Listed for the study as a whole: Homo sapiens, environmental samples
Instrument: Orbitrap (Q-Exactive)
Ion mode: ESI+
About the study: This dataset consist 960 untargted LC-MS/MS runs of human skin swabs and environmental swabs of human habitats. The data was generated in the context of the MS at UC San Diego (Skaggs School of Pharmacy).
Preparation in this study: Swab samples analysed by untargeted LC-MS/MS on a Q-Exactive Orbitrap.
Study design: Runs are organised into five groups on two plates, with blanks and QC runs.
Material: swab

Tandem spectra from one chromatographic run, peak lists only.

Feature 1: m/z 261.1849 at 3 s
strong (> 40 %): 261.1847. medium (10–40 %): 149.0232. weak (≤ 10 %): 115.9250, 163.1134, 205.1252.

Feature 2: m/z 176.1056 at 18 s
strong (> 40 %): 82.0532, 134.0713, 135.0792, 176.1056. medium (10–40 %): 88.0230, 94.0530, 95.0618, 108.0687, 136.0847. weak (≤ 10 %): 83.0615, 86.0249, 87.0451, 93.0459, 119.0879, 120.0567, 144.0453, 149.0971, 150.0563, 153.0904, 161.0843.

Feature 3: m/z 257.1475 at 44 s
strong (> 40 %): 140.0682. medium (10–40 %): 234.9554, 257.1514. weak (≤ 10 %): 141.0731, 197.8941, 215.9032, 217.9614, 228.9164, 233.8962, 253.8838.

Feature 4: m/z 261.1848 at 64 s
strong (> 40 %): 261.1846. medium (10–40 %): 84.9606, 149.0252, 237.9122. weak (≤ 10 %): 85.0222, 111.8801, 163.0770, 175.9536, 194.0975, 205.1251, 221.9693, 238.8951, 255.9216.

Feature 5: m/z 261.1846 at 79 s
strong (> 40 %): 261.1848. medium (10–40 %): 149.0251, 237.9109. weak (≤ 10 %): 84.9607, 116.0543, 163.1127, 205.1245, 238.8960, 256.9448.

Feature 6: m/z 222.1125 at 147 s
strong (> 40 %): 113.9639, 141.9604, 155.9747, 159.9691, 177.9563, 200.9722, 222.1161. medium (10–40 %): 93.0713, 119.0508, 121.0661, 131.9743, 137.9657, 156.9847, 163.0412, 165.0572, 174.9956, 178.1252, 199.9991, 200.0198. weak (≤ 10 %): 91.0553, 114.9496, 132.9600, 135.0453, 139.9641, 159.9482, 163.0768, 163.1134, 176.9828.

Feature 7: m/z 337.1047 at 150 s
strong (> 40 %): 337.1041. medium (10–40 %): 149.0729. weak (≤ 10 %): 76.6040, 151.7099, 329.7262.

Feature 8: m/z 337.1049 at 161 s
strong (> 40 %): 337.1044. medium (10–40 %): 149.0711. weak (≤ 10 %): 124.9046, 224.7741, 225.8389, 296.1562, 315.8900, 318.8019.

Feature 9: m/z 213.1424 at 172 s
strong (> 40 %): 213.1449. medium (10–40 %): 88.0763, 129.0494, 145.0446, 149.9420, 195.1345. weak (≤ 10 %): 83.0867, 84.9555, 84.9607, 91.0555, 107.0505, 114.0563, 131.9311, 158.9287, 176.9403, 195.1029, 196.0994, 197.1115.

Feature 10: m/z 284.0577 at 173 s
strong (> 40 %): 261.0417. medium (10–40 %): 262.0449. weak (≤ 10 %): 89.0609, 95.9229, 97.1027, 98.9282, 107.0874, 133.0870, 187.0075, 225.0238, 239.1514, 239.9925, 240.2355, 243.0323, 263.0515, 279.0543.

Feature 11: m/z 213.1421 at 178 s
strong (> 40 %): 213.1417. medium (10–40 %): 88.0770, 129.0495, 145.0430, 149.9419, 195.1342. weak (≤ 10 %): 83.0871, 84.9609, 93.0716, 131.0291, 131.9312, 176.9404, 179.1023, 196.1372, 197.1138.

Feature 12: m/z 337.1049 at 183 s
strong (> 40 %): 337.1036. medium (10–40 %): 149.0727. weak (≤ 10 %): 86.9564, 88.1038, 101.8804, 125.1052, 128.1617, 265.0231.

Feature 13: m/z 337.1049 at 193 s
strong (> 40 %): 337.1041. medium (10–40 %): 275.0610. weak (≤ 10 %): 91.0553, 97.9986, 100.9334, 149.0726, 166.0831, 296.1529.

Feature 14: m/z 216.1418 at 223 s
strong (> 40 %): 216.1414. medium (10–40 %): 92.0540, 157.0259, 176.1473, 194.9464. weak (≤ 10 %): 79.9317, 80.9489, 81.0710, 151.9383, 154.1628, 162.9714, 173.0824.

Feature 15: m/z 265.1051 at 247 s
strong (> 40 %): 265.1089. weak (≤ 10 %): 81.0711, 83.0508, 219.0926, 237.1032.

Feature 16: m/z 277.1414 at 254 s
strong (> 40 %): 149.0233, 277.1453. medium (10–40 %): 80.9491, 90.9779, 213.9257. weak (≤ 10 %): 83.0864, 95.0869, 183.9153, 219.0594, 225.1658, 231.9353.

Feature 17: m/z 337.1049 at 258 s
strong (> 40 %): 337.1043. medium (10–40 %): 149.0729. weak (≤ 10 %): 99.9439, 138.8715, 150.0751.

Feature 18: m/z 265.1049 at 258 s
strong (> 40 %): 265.1088. weak (≤ 10 %): 109.1022.

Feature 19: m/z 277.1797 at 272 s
strong (> 40 %): 149.0233, 235.1728. medium (10–40 %): 80.9491, 213.9226. weak (≤ 10 %): 90.9776, 144.0577, 190.0489, 231.9358, 236.1750.

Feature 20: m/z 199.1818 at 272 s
strong (> 40 %): 128.9508, 146.9612, 158.9635. medium (10–40 %): 88.9699, 100.0761, 125.0043, 125.9626, 135.9453, 153.9557, 176.9719, 199.1807. weak (≤ 10 %): 83.0868, 90.9491, 95.0503, 95.0870, 106.9933, 107.9520, 109.1021, 111.1179, 114.9730, 115.9802, 129.9533, 131.9749, 140.0483, 155.9762, 158.0050, 176.0159, 177.9588.

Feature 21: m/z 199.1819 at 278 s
strong (> 40 %): 128.9509, 146.9613, 158.9613. medium (10–40 %): 88.9699, 100.0772, 125.0028, 125.9611, 135.9453, 153.9560, 176.9717, 199.1807. weak (≤ 10 %): 81.0711, 83.0867, 90.9490, 97.0088, 106.9929, 107.9521, 114.0564, 114.9729, 117.9611, 131.9754, 140.0481, 149.9864, 155.9769, 158.0041, 176.0152, 177.9585, 177.9815.

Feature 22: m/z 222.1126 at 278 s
strong (> 40 %): 113.9640, 141.9586, 155.9747, 159.9691, 177.9563, 200.9724, 222.1159. medium (10–40 %): 93.0714, 119.0494, 131.9742, 149.0253, 156.9826, 163.0410, 165.0548, 174.9934, 178.1252. weak (≤ 10 %): 79.0555, 91.0558, 102.9496, 121.0664, 132.9600, 135.0454, 137.9660, 153.9611, 158.9740, 159.9490, 163.0771, 182.9635.

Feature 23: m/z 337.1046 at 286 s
strong (> 40 %): 337.1042. medium (10–40 %): 149.0726. weak (≤ 10 %): 84.1206, 300.6731.

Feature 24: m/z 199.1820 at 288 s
strong (> 40 %): 128.9508, 146.9613, 158.9613. medium (10–40 %): 88.9698, 100.0761, 125.0024, 135.9453, 153.9579, 176.9719, 199.1806. weak (≤ 10 %): 81.0711, 83.0868, 90.9491, 90.9778, 106.9935, 107.0868, 107.9517, 114.0563, 114.9730, 117.9607, 125.9625, 131.9757, 140.0480, 155.9769, 158.0050, 176.0158, 177.9589, 177.9815.

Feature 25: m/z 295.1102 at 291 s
strong (> 40 %): 90.9771, 249.0783, 272.0941. medium (10–40 %): 85.0298, 158.9661, 221.1209, 232.9303, 239.1287, 250.9417, 254.0868, 273.1016. weak (≤ 10 %): 81.0712, 83.0504, 99.0812, 101.0244, 113.9646, 115.9654, 133.1025, 135.1176, 193.1245, 229.0543, 250.0824, 254.1427, 274.0980, 279.1979.

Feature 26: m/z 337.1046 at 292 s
strong (> 40 %): 337.1045. weak (≤ 10 %): 83.0864, 139.1139, 149.0728, 209.1546, 296.1546, 315.1270, 322.9763.

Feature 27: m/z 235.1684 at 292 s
strong (> 40 %): 235.1684. medium (10–40 %): 90.9781, 99.9883, 118.0875, 172.9795, 177.0554, 213.9261. weak (≤ 10 %): 105.0713, 113.9647, 117.9993, 119.8616, 121.1021, 179.1081, 188.9708, 192.0695, 211.9417.

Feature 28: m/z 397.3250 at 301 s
strong (> 40 %): 296.2948, 379.3134, 380.3167. medium (10–40 %): 397.3248. weak (≤ 10 %): 184.0730, 233.8500, 351.1586, 357.1475, 381.3197.

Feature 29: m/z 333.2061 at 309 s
strong (> 40 %): 91.0549, 287.2046, 289.2161, 333.2102. medium (10–40 %): 95.0868, 133.1030, 149.0611, 227.1819, 240.2725, 263.2054, 269.1928, 271.2094, 299.2054, 317.2150. weak (≤ 10 %): 81.0710, 109.1025, 119.0870, 121.1028, 131.0873, 149.0987, 197.1346, 207.1416, 225.1670, 271.1745, 288.2071, 290.2219, 303.2359, 305.2167.

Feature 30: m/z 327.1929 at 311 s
strong (> 40 %): 327.1927. weak (≤ 10 %): 81.0711, 89.0609, 95.0163, 95.0870, 97.1024, 98.9855, 109.1024, 119.1388, 121.0294, 149.0974, 149.1345, 210.1877, 215.8789, 226.8963, 257.1535, 264.8765, 268.2676, 282.8874, 287.9597, 308.2333.
